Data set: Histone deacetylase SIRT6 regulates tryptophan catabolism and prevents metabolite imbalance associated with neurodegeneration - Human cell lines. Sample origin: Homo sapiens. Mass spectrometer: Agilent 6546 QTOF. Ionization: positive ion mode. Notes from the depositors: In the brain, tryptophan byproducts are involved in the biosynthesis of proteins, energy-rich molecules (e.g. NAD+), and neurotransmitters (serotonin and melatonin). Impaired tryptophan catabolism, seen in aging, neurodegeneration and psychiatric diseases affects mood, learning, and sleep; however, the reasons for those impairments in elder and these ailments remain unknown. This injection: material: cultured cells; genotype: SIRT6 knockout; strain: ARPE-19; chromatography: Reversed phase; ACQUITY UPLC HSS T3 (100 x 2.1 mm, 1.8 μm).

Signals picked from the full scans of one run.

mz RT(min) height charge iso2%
790.477 8.04 3.5e4 - -
844.867 8.04 3.5e4 - -
790.410 8.04 3.4e4 - -
696.128 8.04 3.4e4 - -
789.345 8.04 3.3e4 - -
912.007 8.04 3.2e4 - -
911.936 8.04 3.1e4 - -
788.611 8.04 3.1e4 - -
696.424 8.04 2.9e4 - -
696.070 8.04 2.6e4 - -
951.123 8.04 2.5e4 - -
845.726 8.04 2.5e4 - -
951.004 8.04 2.5e4 - -
790.610 8.04 2.5e4 - -
951.064 8.04 2.3e4 - -
950.827 8.04 2.3e4 - -
912.163 8.04 1.9e4 - -
913.620 8.04 1.8e4 - -
991.751 8.06 1.3e5 1 21
891.800 8.06 1.1e5 3 -
881.446 8.06 1.1e5 1 -
985.761 8.06 8.3e4 - -
238.045 8.06 8.0e4 - -
910.473 8.06 7.9e4 - -
991.814 8.06 7.8e4 2 -
910.554 8.06 6.5e4 - -
986.178 8.06 6.3e4 - -
909.856 8.06 5.4e4 - -
993.187 8.06 5.1e4 1 -
911.859 8.06 4.8e4 - -
669.102 8.06 4.6e4 - -
846.796 8.06 4.3e4 - -
846.867 8.06 4.2e4 - -
834.844 8.06 3.9e4 - -
860.977 8.06 3.9e4 - -
861.208 8.06 3.4e4 - -
934.824 8.06 3.3e4 - -
932.557 8.06 3.2e4 - -
932.472 8.06 3.1e4 - -
950.946 8.06 2.8e4 - -
